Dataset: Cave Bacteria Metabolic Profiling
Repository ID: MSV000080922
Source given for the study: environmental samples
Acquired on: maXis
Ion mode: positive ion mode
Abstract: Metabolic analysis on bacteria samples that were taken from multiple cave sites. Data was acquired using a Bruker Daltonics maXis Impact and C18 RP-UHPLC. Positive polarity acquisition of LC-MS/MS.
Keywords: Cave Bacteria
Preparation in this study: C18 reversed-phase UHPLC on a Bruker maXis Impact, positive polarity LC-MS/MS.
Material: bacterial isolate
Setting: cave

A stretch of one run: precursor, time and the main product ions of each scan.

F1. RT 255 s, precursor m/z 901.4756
901.4749; I=137
628.3503; I=57
627.3478; I=100
519.2587; I=63
399.2006; I=68
384.2302; I=192
383.2275; I=1000
372.1918; I=129
286.1748; I=136
275.1388; I=205
247.1440; I=135
230.1579; I=70
229.1545; I=365
217.1326; I=71

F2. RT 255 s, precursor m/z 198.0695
198.0695; I=109
186.0378; I=156
183.0851; I=81
182.0831; I=686
181.0760; I=1000
179.0581; I=95
173.0270; I=98
170.0824; I=122
169.0756; I=104
155.0687; I=144
154.0649; I=397
142.0641; I=88
130.0644; I=162
129.0565; I=104

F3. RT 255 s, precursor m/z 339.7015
336.1701; I=36
325.2011; I=188
281.1856; I=40
280.1797; I=76
240.1105; I=56
223.0861; I=124
213.1214; I=177
212.1181; I=1000
197.1073; I=38
195.0917; I=167
186.1089; I=43
185.1073; I=240
183.0912; I=53
116.0703; I=215

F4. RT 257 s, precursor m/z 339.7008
325.2016; I=200
325.1404; I=158
280.1785; I=131
230.0665; I=76
223.0868; I=104
213.1212; I=107
212.1183; I=1000
212.0538; I=61
197.1058; I=65
195.0902; I=141
185.1057; I=238
185.0703; I=55
116.0696; I=151
95.0514; I=60

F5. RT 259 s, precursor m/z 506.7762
505.2641; I=525
399.2007; I=528
289.1543; I=583
266.1633; I=1000
261.1586; I=981
245.1291; I=381
217.1345; I=872
183.1469; I=774
169.1344; I=533
162.0905; I=833
155.0820; I=837
129.1029; I=544
120.0804; I=509
116.0692; I=975

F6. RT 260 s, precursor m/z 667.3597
667.3629; I=715
622.0236; I=456
568.2908; I=481
540.3010; I=569
456.2134; I=491
455.2115; I=1000
326.1689; I=673
310.1531; I=890
245.1292; I=323
229.1555; I=433
217.1318; I=339
215.1368; I=325
213.0866; I=926
201.1239; I=557

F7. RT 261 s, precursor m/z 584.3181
558.0153; I=127
360.1895; I=245
356.1701; I=85
326.2057; I=91
263.1396; I=84
259.1179; I=323
232.1254; I=189
231.1236; I=1000
229.1525; I=149
216.1254; I=93
211.1437; I=320
184.1530; I=106
183.1495; I=431
116.0715; I=164

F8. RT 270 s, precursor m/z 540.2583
540.2578; I=246
444.2088; I=48
443.2057; I=89
411.2627; I=33
397.2004; I=33
310.1561; I=35
301.1499; I=281
300.1485; I=1000
298.1524; I=32
229.1534; I=40
213.1226; I=92
196.0869; I=33
130.0623; I=57
116.0713; I=108

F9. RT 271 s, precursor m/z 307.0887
307.0891; I=1000
292.0624; I=93
265.1245; I=92
246.1404; I=93
194.1184; I=105
183.0902; I=306
182.0838; I=729
181.0748; I=130
177.0649; I=99
152.0829; I=92
150.1160; I=89
141.1316; I=102
125.0055; I=148
110.0731; I=159

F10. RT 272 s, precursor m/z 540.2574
540.2627; I=323
431.1736; I=255
430.1865; I=257
310.1526; I=276
302.1453; I=287
300.1476; I=1000
266.1292; I=331
235.1162; I=259
229.1543; I=310
213.1220; I=253
211.1440; I=257
183.1504; I=480
147.0742; I=267
116.0728; I=527

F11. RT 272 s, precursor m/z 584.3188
558.0137; I=172
360.1893; I=209
356.1698; I=182
263.1382; I=330
260.1226; I=127
259.1177; I=693
232.1256; I=219
231.1239; I=1000
229.1525; I=131
211.1445; I=519
183.1488; I=709
164.0450; I=134
146.0345; I=125
116.0710; I=182

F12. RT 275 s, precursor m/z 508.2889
508.2914; I=523
365.2333; I=370
326.2072; I=220
281.1480; I=699
267.1691; I=224
266.1644; I=949
253.1469; I=129
252.1483; I=1000
245.1125; I=174
229.1533; I=527
183.1454; I=198
156.1010; I=379
120.0806; I=132
116.0696; I=167

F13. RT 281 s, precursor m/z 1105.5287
1105.5266; I=1000
1085.5544; I=56
1084.5406; I=44
1083.5492; I=20
1033.5481; I=24
845.3497; I=20
428.2187; I=20
365.2214; I=20
339.2187; I=21
337.2232; I=24
326.2049; I=36
230.1149; I=21
229.1548; I=38
183.1460; I=36

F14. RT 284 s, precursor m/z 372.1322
372.1342; I=192
351.2207; I=212
325.1277; I=200
310.1129; I=219
287.1082; I=209
257.0647; I=195
242.0550; I=199
231.1224; I=493
230.0567; I=300
202.0619; I=217
186.1056; I=225
163.0611; I=316
146.0351; I=681
95.0117; I=1000

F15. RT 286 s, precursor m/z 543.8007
505.2531; I=337
337.2215; I=271
278.0876; I=313
261.1317; I=357
255.1083; I=253
252.0762; I=496
245.1269; I=304
233.1372; I=762
229.1544; I=878
218.0886; I=316
213.0855; I=441
155.0820; I=316
120.0537; I=348
116.0702; I=1000

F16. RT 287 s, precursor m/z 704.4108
704.4099; I=1000
607.3585; I=102
590.3513; I=138
589.3458; I=242
562.3560; I=82
561.3509; I=261
462.2819; I=67
394.2317; I=85
393.2275; I=371
366.2347; I=125
365.2328; I=507
253.1514; I=102
252.1493; I=530
229.1557; I=74

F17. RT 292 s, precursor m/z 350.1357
325.1428; I=431
297.1240; I=434
276.1184; I=664
268.1213; I=661
267.1093; I=409
262.1187; I=683
258.1033; I=386
246.1067; I=576
238.1108; I=329
233.1898; I=401
232.1100; I=1000
216.0959; I=369
209.1052; I=365
202.0986; I=394

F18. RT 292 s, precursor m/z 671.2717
671.2673; I=1000
599.2347; I=190
503.2054; I=136
383.2369; I=159
263.1018; I=137
257.2107; I=143
244.1288; I=178
231.1075; I=157
229.1514; I=213
201.1197; I=144
197.1240; I=190
120.0781; I=138
110.0684; I=132
104.0531; I=137

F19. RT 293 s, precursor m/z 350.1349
325.1422; I=1000
297.1193; I=193
288.1174; I=331
275.1219; I=205
262.1198; I=343
252.1124; I=196
245.1185; I=319
232.1088; I=466
223.1046; I=194
201.0943; I=217
187.1223; I=227
131.0862; I=204
116.0706; I=190
107.0518; I=201

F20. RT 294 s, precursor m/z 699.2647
699.2635; I=1000
572.3376; I=256
469.2368; I=115
465.2465; I=118
360.1877; I=202
284.1466; I=117
283.1757; I=141
263.1366; I=124
229.1551; I=235
217.1305; I=112
203.0977; I=125
183.1477; I=186
129.1038; I=228
120.0820; I=141

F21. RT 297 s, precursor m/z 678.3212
450.1751; I=101
354.1249; I=137
353.1233; I=583
326.2053; I=214
326.1298; I=229
325.1282; I=1000
258.0497; I=171
240.0406; I=59
230.0533; I=88
229.1576; I=123
211.1442; I=454
184.1531; I=63
183.1497; I=459
116.0704; I=97

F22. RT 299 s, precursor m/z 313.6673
301.1309; I=140
274.1348; I=270
273.1330; I=1000
259.1165; I=135
232.1258; I=129
231.1234; I=134
231.0842; I=111
217.0728; I=152
206.0552; I=711
205.0739; I=150
188.0443; I=612
175.0616; I=140
146.0332; I=157
116.0718; I=246

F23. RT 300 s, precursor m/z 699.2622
699.2622; I=1000
636.3191; I=125
495.1483; I=109
473.1417; I=115
360.1901; I=140
263.1367; I=155
259.1161; I=185
231.1236; I=164
229.1530; I=301
227.1013; I=107
211.1438; I=117
197.1450; I=107
183.1502; I=167
181.0947; I=111

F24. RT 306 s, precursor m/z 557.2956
361.1942; I=167
360.1908; I=614
325.1385; I=101
296.1614; I=145
295.1630; I=347
293.1112; I=143
292.1078; I=324
280.1469; I=167
264.1432; I=181
264.1118; I=355
263.1382; I=1000
198.1151; I=143
170.1177; I=160
129.1028; I=123

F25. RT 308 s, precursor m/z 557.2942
361.1931; I=177
360.1900; I=747
308.1324; I=135
302.1238; I=120
301.0703; I=156
295.1638; I=303
280.1448; I=349
279.0928; I=104
277.1321; I=102
264.1407; I=308
263.1390; I=1000
213.0691; I=110
170.1203; I=148
126.0560; I=139

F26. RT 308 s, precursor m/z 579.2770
579.2778; I=1000
433.2101; I=236
432.2101; I=467
383.1724; I=144
382.1725; I=253
360.1883; I=108
335.1539; I=313
277.1393; I=107
265.1832; I=110
263.1364; I=127
235.1059; I=162
188.0686; I=106
169.0999; I=129
123.1150; I=111

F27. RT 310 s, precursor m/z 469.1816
469.1799; I=264
451.1661; I=213
433.1471; I=168
409.1722; I=1000
395.1025; I=487
387.1888; I=260
377.0941; I=220
332.1311; I=166
331.1305; I=395
330.1187; I=293
283.1092; I=213
237.0666; I=161
181.0279; I=172
135.0207; I=209

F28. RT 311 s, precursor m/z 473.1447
473.1447; I=879
417.1021; I=59
410.1783; I=294
409.1729; I=1000
358.1213; I=63
331.1233; I=252
330.1223; I=814
312.1125; I=98
224.0790; I=56
213.0680; I=150
195.0567; I=56
185.0710; I=220
167.0605; I=76
120.0805; I=63

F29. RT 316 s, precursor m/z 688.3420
602.0145; I=111
460.1954; I=115
364.1419; I=84
363.1444; I=525
336.1511; I=148
335.1493; I=1000
327.2015; I=86
326.2010; I=273
268.0708; I=123
250.0583; I=92
229.1566; I=151
211.1417; I=284
183.1486; I=326
116.0704; I=234

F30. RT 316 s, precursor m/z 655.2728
655.2721; I=1000
643.8578; I=71
622.0297; I=77
396.1033; I=76
360.1927; I=147
342.1251; I=72
299.1461; I=79
263.1372; I=211
244.1282; I=93
229.1531; I=100
162.0740; I=97
155.0906; I=81
136.0747; I=94
129.1018; I=102

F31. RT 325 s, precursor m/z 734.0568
457.2622; I=199
423.2207; I=277
310.2101; I=412
295.1296; I=187
277.1174; I=189
243.1310; I=324
240.1368; I=218
215.1376; I=1000
199.1800; I=308
197.1290; I=419
187.1445; I=622
129.1010; I=205
120.0807; I=189
86.0983; I=297

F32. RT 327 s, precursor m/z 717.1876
717.1865; I=1000
702.1635; I=87
681.1597; I=67
661.1621; I=75
660.1648; I=79
659.1626; I=237
658.1677; I=165
657.1652; I=352
648.1556; I=160
647.1607; I=195
646.1566; I=356
645.1607; I=241
644.1590; I=743
639.1546; I=68

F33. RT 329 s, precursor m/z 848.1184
429.2597; I=251
356.2160; I=295
328.2233; I=559
310.2091; I=322
243.1322; I=302
227.1678; I=251
215.1393; I=1000
199.1783; I=520
197.1281; I=362
187.1442; I=775
169.1318; I=324
152.1081; I=256
145.0967; I=308
129.1021; I=295

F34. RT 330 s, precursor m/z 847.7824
357.1737; I=252
328.2211; I=303
310.2101; I=647
262.1388; I=218
243.1349; I=293
227.1736; I=209
216.1422; I=217
215.1384; I=1000
199.1807; I=344
197.1271; I=575
187.1448; I=760
173.0938; I=235
120.0815; I=224
86.0969; I=502

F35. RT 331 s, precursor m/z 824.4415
328.2231; I=244
310.2110; I=646
277.1187; I=189
244.0923; I=180
243.1328; I=293
227.1750; I=179
215.1379; I=1000
201.1241; I=195
199.1797; I=356
197.1287; I=757
191.1039; I=296
187.1440; I=819
129.1013; I=373
86.0969; I=370

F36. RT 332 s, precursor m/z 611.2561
360.2533; I=60
359.2407; I=103
341.2306; I=122
291.0031; I=90
287.2444; I=72
286.2450; I=172
285.2405; I=1000
229.0471; I=74
155.0098; I=221
145.0482; I=86
129.1036; I=76
97.1021; I=96
95.0880; I=60
85.0340; I=73

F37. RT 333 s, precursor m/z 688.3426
460.1961; I=135
364.1458; I=168
363.1428; I=603
336.1512; I=213
335.1494; I=1000
326.2063; I=202
268.0709; I=234
250.0600; I=86
229.1539; I=90
212.1468; I=86
211.1441; I=575
184.1526; I=55
183.1487; I=643
116.0710; I=123

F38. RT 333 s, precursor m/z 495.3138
391.2288; I=147
280.1362; I=183
223.2052; I=199
206.1975; I=150
205.1953; I=147
188.0643; I=341
187.0589; I=1000
145.0508; I=261
144.0686; I=140
139.1153; I=219
127.0391; I=336
109.0282; I=163
97.0290; I=137
86.0341; I=147

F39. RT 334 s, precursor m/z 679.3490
679.3502; I=1000
517.3000; I=144
469.2457; I=53
356.2165; I=49
355.9089; I=52
238.0592; I=53
213.1580; I=51
213.0900; I=66
196.0722; I=79
192.0642; I=53
152.0559; I=50
146.0716; I=49
116.0750; I=54
87.0604; I=74

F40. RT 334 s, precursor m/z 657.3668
386.2657; I=121
385.2556; I=216
241.2154; I=184
223.2051; I=118
205.1943; I=148
188.0650; I=94
187.0605; I=1000
171.1358; I=85
153.1271; I=101
145.0493; I=186
135.1145; I=79
129.0890; I=79
127.0385; I=111
110.0727; I=81

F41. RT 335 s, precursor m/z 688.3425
461.1989; I=96
460.1954; I=191
364.1480; I=166
363.1443; I=863
336.1526; I=152
335.1489; I=1000
326.2044; I=276
268.0702; I=240
250.0591; I=121
229.1516; I=142
212.1456; I=100
211.1436; I=762
183.1495; I=597
116.0707; I=127

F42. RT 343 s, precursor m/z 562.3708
562.3665; I=493
388.2837; I=108
364.0775; I=110
363.2724; I=311
362.3501; I=110
362.2662; I=1000
317.0815; I=113
305.2087; I=157
287.0423; I=112
284.2088; I=119
266.1721; I=163
220.1805; I=110
219.1778; I=263
84.0416; I=106

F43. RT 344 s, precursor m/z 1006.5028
367.1418; I=104
366.1391; I=764
205.0895; I=81
204.0871; I=1000
186.0761; I=230
168.0654; I=149
144.0653; I=31
138.0549; I=120
126.0549; I=142

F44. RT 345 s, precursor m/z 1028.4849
1028.4841; I=1000
1025.9767; I=35
1025.4911; I=29
786.8211; I=35
786.3206; I=22
523.2306; I=41
522.7283; I=74
409.1747; I=27
366.1388; I=39
299.2534; I=30
204.0871; I=70
186.0750; I=24
162.0757; I=44
138.0580; I=36

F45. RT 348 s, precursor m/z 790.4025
453.1901; I=113
438.2047; I=120
437.1862; I=208
409.1738; I=350
405.1864; I=135
388.1968; I=225
387.2704; I=104
387.1906; I=1000
369.2502; I=114
331.1315; I=402
308.1366; I=178
280.1409; I=106
278.1542; I=101
104.0572; I=104

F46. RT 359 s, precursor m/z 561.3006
379.2185; I=57
301.2625; I=29
300.2603; I=144
299.2568; I=1000
192.0736; I=27
173.0205; I=55
156.0775; I=26
155.0124; I=103
152.0609; I=31
147.0616; I=34
98.9842; I=114
95.0855; I=42
85.0303; I=26
84.0453; I=26

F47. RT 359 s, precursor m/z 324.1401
281.1448; I=141
280.1436; I=872
262.1346; I=114
224.0854; I=48
214.0681; I=54
213.0656; I=292
212.0815; I=79
195.0545; I=197
194.0696; I=71
186.0736; I=93
185.0707; I=1000
168.0641; I=122
167.0598; I=955
140.0507; I=51

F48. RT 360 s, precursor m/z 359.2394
359.2393; I=1000
315.1289; I=25
314.1279; I=80
311.0843; I=51
296.1131; I=18
213.0643; I=71
195.0593; I=21
186.0789; I=27
185.0706; I=244
168.0635; I=49
167.0606; I=166
156.0930; I=20
133.0645; I=33
103.0532; I=22

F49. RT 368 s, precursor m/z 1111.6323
471.2686; I=23
454.2624; I=21
453.2589; I=105
436.2520; I=27
435.2484; I=132
379.2218; I=32
301.2623; I=20
300.2601; I=162
299.2574; I=1000
155.0101; I=25

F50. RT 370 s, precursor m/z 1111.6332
454.2623; I=44
453.2589; I=120
436.2528; I=34
435.2483; I=149
387.2721; I=20
379.2224; I=34
301.2614; I=26
300.2597; I=202
299.2571; I=1000
247.0556; I=38
155.0109; I=27

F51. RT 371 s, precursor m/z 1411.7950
472.2734; I=23
471.2681; I=104
454.2625; I=62
453.2585; I=231
436.2524; I=63
435.2484; I=207
379.2237; I=42
300.2596; I=234
299.2570; I=1000
247.0580; I=30

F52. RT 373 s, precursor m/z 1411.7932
472.2735; I=29
471.2701; I=92
455.2621; I=23
454.2610; I=72
453.2586; I=235
436.2522; I=40
435.2490; I=163
379.2210; I=32
301.2634; I=39
300.2604; I=222
299.2573; I=1000
247.0561; I=38
173.0218; I=28
155.0112; I=38

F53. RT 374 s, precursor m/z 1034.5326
367.1409; I=127
366.1385; I=825
205.0899; I=115
204.0863; I=1000
187.0792; I=29
186.0761; I=295
168.0656; I=159
144.0652; I=40
139.0560; I=23
138.0552; I=169
127.0580; I=26
126.0551; I=139

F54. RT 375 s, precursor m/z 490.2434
475.2397; I=88
435.1738; I=54
419.2125; I=105
401.2036; I=194
339.2549; I=61
300.2602; I=142
299.2570; I=1000
269.0367; I=109
195.0028; I=650
191.9930; I=60
176.9922; I=402
109.0995; I=49
98.9847; I=60
95.0858; I=57

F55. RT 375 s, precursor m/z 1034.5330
368.1433; I=26
367.1415; I=160
366.1391; I=650
206.0928; I=24
205.0896; I=102
204.0863; I=1000
187.0774; I=43
186.0755; I=227
168.0651; I=194
144.0648; I=45
138.0542; I=148
126.0551; I=178

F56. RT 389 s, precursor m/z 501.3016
501.3017; I=1000
369.2651; I=68
325.2731; I=65
313.2694; I=120
289.1476; I=39
251.2357; I=63
233.2243; I=61
155.0154; I=49
151.1515; I=39
145.0655; I=51
136.9386; I=47
118.0276; I=52
117.0537; I=100
105.0735; I=56

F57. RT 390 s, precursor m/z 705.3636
705.3647; I=1000
644.0054; I=28
622.0156; I=43
573.3052; I=20
544.3122; I=53
543.3098; I=124
516.2909; I=18
375.2406; I=21
374.1075; I=19
327.1992; I=20
299.2493; I=22
265.1554; I=18
142.9581; I=18
95.0902; I=19

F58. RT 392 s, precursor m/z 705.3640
705.3625; I=1000
646.7463; I=39
644.0015; I=55
622.0356; I=56
622.0007; I=47
601.1421; I=43
544.3209; I=37
543.3117; I=142
499.2334; I=47
343.2254; I=60
134.0926; I=38
133.0886; I=39
127.0946; I=38
85.0267; I=37

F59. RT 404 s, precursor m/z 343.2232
343.2242; I=1000
302.0548; I=94
270.2789; I=110
269.1450; I=92
267.1400; I=97
224.0950; I=91
210.0024; I=98
185.1320; I=95
182.0670; I=97
145.1027; I=91
115.0749; I=163
107.0880; I=162
105.0715; I=120
86.0986; I=127

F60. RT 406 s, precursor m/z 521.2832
521.2827; I=71
328.2917; I=102
327.2876; I=592
271.2628; I=41
269.0386; I=35
215.2056; I=21
196.0066; I=32
195.0030; I=1000
176.9909; I=48
97.1020; I=30
95.0855; I=57
85.1018; I=46

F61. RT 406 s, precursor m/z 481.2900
433.3597; I=55
329.2972; I=118
328.2903; I=382
327.2887; I=1000
319.1236; I=53
314.0942; I=64
243.2146; I=50
229.0439; I=159
211.0406; I=64
155.0112; I=571
151.1455; I=51
136.9984; I=56
109.1023; I=98
98.9836; I=322

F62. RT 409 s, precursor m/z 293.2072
278.0231; I=171
277.0203; I=1000
263.0041; I=134
261.9984; I=518
244.0412; I=114
235.0044; I=221
234.0038; I=968
219.9837; I=137
203.0356; I=140
202.0333; I=221
201.0240; I=178
176.0180; I=130
157.0649; I=119
149.1362; I=125

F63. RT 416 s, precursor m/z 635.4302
635.4318; I=1000
567.3006; I=26
551.1028; I=27
495.4395; I=150
449.1885; I=27
385.2833; I=31
385.1897; I=28
373.2064; I=26
365.1339; I=77
337.2783; I=33
333.1876; I=29
268.1187; I=26
184.0744; I=32
123.1172; I=59

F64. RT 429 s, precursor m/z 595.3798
595.3796; I=1000
509.2695; I=21
385.1750; I=31
339.2084; I=17
327.2270; I=33
317.2054; I=20
314.2159; I=28
313.2085; I=32
301.1403; I=41
243.1163; I=20
200.0963; I=19
186.0852; I=23
175.1129; I=18
129.1035; I=27

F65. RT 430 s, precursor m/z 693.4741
693.4700; I=1000
539.9996; I=33
421.2306; I=26
413.2699; I=37
380.1967; I=31
347.1731; I=27
318.9389; I=25
301.1375; I=36
277.2191; I=31
254.1410; I=30
217.0924; I=27
196.1082; I=26
189.1208; I=31
117.0582; I=25

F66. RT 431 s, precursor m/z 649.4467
649.4472; I=1000
622.2434; I=20
436.9880; I=19
373.1910; I=21
371.2161; I=25
369.9954; I=20
346.2332; I=31
343.2401; I=19
299.2567; I=25
297.0993; I=20
239.1492; I=19
209.1161; I=19
175.1262; I=18
89.0599; I=20

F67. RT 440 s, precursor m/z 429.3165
429.3162; I=1000
427.3349; I=71
350.2354; I=76
337.1813; I=78
324.3313; I=158
281.1257; I=67
182.1098; I=81
176.1508; I=77
175.1077; I=81
157.0075; I=70
151.9431; I=70
132.1004; I=67
123.1172; I=69
101.0720; I=76

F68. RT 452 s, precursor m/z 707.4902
707.4885; I=1000
705.1821; I=13
505.3070; I=36
384.1098; I=13
355.2754; I=20
331.2276; I=18
327.2263; I=34
303.1889; I=14
245.0844; I=14
184.9518; I=23
160.9902; I=13
133.0863; I=13
125.0969; I=14
86.0967; I=16

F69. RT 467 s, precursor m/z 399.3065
399.3078; I=1000
332.2596; I=122
311.9529; I=136
295.9781; I=129
269.0864; I=121
265.9459; I=115
175.1526; I=145
160.0912; I=122
139.0918; I=128
134.9826; I=115
128.0421; I=119
125.9611; I=149
115.9609; I=145
95.0872; I=173

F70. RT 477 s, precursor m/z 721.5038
721.5043; I=1000
658.1039; I=102
608.8447; I=102
478.2950; I=126
431.1899; I=108
430.9550; I=142
421.2227; I=140
386.0876; I=102
321.2432; I=134
234.1985; I=135
184.8914; I=113
130.0540; I=104
120.0815; I=132
109.0988; I=108

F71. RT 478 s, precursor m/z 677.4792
677.4781; I=1000
578.5047; I=24
408.6871; I=24
352.2584; I=27
351.2482; I=108
347.7848; I=26
327.2239; I=22
303.2237; I=29
287.2348; I=23
217.0809; I=35
180.0637; I=23
175.0550; I=24
95.0855; I=24
84.0817; I=34

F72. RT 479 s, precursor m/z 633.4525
633.4530; I=1000
495.4400; I=27
354.2717; I=19
353.2603; I=70
352.2606; I=20
351.2462; I=31
329.2352; I=25
327.2241; I=51
321.2416; I=21
305.2399; I=20
302.1498; I=28
301.1902; I=19
301.1427; I=66
105.0145; I=19

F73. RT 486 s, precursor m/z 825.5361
519.2608; I=28
499.2838; I=47
498.2806; I=284
497.2781; I=1000
441.2145; I=29
352.2523; I=68
351.2488; I=339
349.2702; I=22

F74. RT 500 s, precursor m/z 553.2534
553.2518; I=1000
551.4200; I=128
551.3533; I=200
491.2903; I=102
449.2937; I=96
369.3150; I=96
362.3198; I=95
337.1978; I=105
301.1376; I=150
275.2346; I=94
229.1540; I=118
217.0778; I=92
211.1403; I=119
205.1681; I=98

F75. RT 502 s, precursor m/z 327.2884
289.2592; I=780
281.1725; I=731
262.3115; I=719
205.1597; I=792
195.0520; I=731
190.9979; I=805
167.1823; I=805
149.1337; I=768
131.0942; I=988
127.0812; I=1000
109.0988; I=756
105.0715; I=829
91.0557; I=902
81.0725; I=780

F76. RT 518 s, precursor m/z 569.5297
569.5275; I=1000
552.5200; I=210
551.5163; I=120
332.3003; I=112
317.2511; I=224
315.1765; I=125
293.2069; I=116
211.1428; I=144
170.0342; I=106
149.0996; I=178
126.0814; I=108
117.0341; I=151
109.1017; I=101
95.0533; I=119

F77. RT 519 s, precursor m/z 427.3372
427.3371; I=1000
425.2820; I=117
425.2235; I=95
383.2960; I=85
381.3954; I=84
361.2348; I=91
352.2097; I=122
329.1976; I=87
324.3647; I=84
217.7490; I=95
139.1127; I=92
117.9671; I=89
109.9955; I=93
99.0815; I=99

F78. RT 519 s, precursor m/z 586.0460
586.0425; I=286
559.0152; I=119
558.0135; I=1000
475.9878; I=184
467.3658; I=183
413.9706; I=152
393.9631; I=135
307.1962; I=102
299.1288; I=107
269.1188; I=102
241.1637; I=104
226.9175; I=111
215.1842; I=108
195.0797; I=104

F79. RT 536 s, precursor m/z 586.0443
586.0417; I=493
584.5402; I=168
583.5475; I=374
559.0187; I=165
558.0152; I=1000
475.9873; I=298
455.9869; I=154
393.9746; I=161
331.2703; I=108
301.1375; I=141
282.8112; I=145
259.1466; I=116
219.1760; I=143
160.0935; I=101

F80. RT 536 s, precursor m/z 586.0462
586.0414; I=592
565.5325; I=135
558.0149; I=1000
494.0009; I=144
475.9901; I=321
455.9862; I=228
413.9759; I=157
393.9762; I=156
301.1387; I=257
287.9472; I=165
284.8070; I=148
259.2298; I=112
223.1287; I=117
128.0702; I=334

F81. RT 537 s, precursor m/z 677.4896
675.5010; I=96
537.4746; I=137
536.4732; I=339
535.4699; I=1000
365.1439; I=89
351.2444; I=206
321.2379; I=126
280.2640; I=103
237.2176; I=79
175.1293; I=99
117.0906; I=96
115.0779; I=124
109.1008; I=87
108.0907; I=80

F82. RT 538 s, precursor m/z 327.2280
327.2273; I=1000
325.2222; I=93
255.2132; I=61
247.2423; I=64
245.8784; I=66
235.1483; I=60
225.1673; I=62
225.1345; I=60
195.1712; I=66
171.0542; I=92
148.0892; I=59
139.1361; I=63
97.0989; I=129
95.0862; I=106

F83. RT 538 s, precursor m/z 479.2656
479.2661; I=1000
477.3752; I=69
477.3100; I=59
402.2148; I=51
393.7448; I=59
382.0087; I=56
324.9877; I=74
311.1068; I=68
308.2909; I=63
304.2210; I=83
193.7661; I=63
182.1608; I=50
145.0489; I=67
125.0812; I=68

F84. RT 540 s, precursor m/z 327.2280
327.2288; I=1000
325.2092; I=159
287.2306; I=98
283.1990; I=129
266.0232; I=76
232.8677; I=93
231.0453; I=92
215.1111; I=80
210.8816; I=176
175.1444; I=83
166.8687; I=79
163.1536; I=124
142.0752; I=99
50.9728; I=83

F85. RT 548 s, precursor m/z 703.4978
703.4949; I=1000
700.4597; I=99
637.3773; I=97
563.4934; I=103
562.4862; I=188
561.4844; I=374
379.2900; I=88
332.9950; I=92
321.2413; I=85
311.2537; I=157
284.8113; I=122
251.2336; I=115
219.2113; I=109
108.0830; I=108

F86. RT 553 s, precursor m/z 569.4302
567.3732; I=1000
490.0077; I=510
427.9883; I=484
363.2609; I=595
343.9802; I=464
312.2897; I=680
311.2950; I=961
287.2339; I=634
283.3193; I=575
216.9985; I=562
179.0672; I=464
117.0383; I=477
111.1198; I=451
85.1017; I=615

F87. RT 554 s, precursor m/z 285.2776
269.2220; I=468
189.1655; I=461
185.1308; I=1000
173.1317; I=937
173.0980; I=528
161.1300; I=531
161.0967; I=487
143.0900; I=620
135.0811; I=586
121.0991; I=494
109.1026; I=664
107.0829; I=539
105.0701; I=524
95.0864; I=483

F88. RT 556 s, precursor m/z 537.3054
537.3033; I=1000
535.3707; I=126
535.3202; I=211
493.3483; I=147
321.1639; I=133
311.2911; I=263
282.2756; I=164
275.2699; I=218
269.2516; I=117
239.1452; I=133
125.0720; I=145
113.1328; I=127
102.0913; I=133
99.1187; I=133

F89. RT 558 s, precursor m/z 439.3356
439.3354; I=1000
437.1894; I=351
401.3016; I=97
377.2251; I=99
279.1588; I=97
258.1487; I=117
254.1245; I=105
242.0777; I=99
229.1544; I=94
203.1398; I=103
191.1761; I=103
180.1725; I=97
177.1279; I=100
168.0336; I=100

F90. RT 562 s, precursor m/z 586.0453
586.0427; I=506
560.0189; I=84
559.0229; I=105
558.0140; I=1000
475.9935; I=111
455.9842; I=155
435.9756; I=72
394.0400; I=73
393.9699; I=136
351.0079; I=99
312.9567; I=80
283.3123; I=70
277.1003; I=71
151.0572; I=84

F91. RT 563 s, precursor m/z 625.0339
623.0289; I=292
622.0271; I=1000
558.0129; I=33
541.0057; I=34
540.0026; I=133
477.9870; I=49
475.9916; I=32
455.9852; I=24
393.9685; I=30
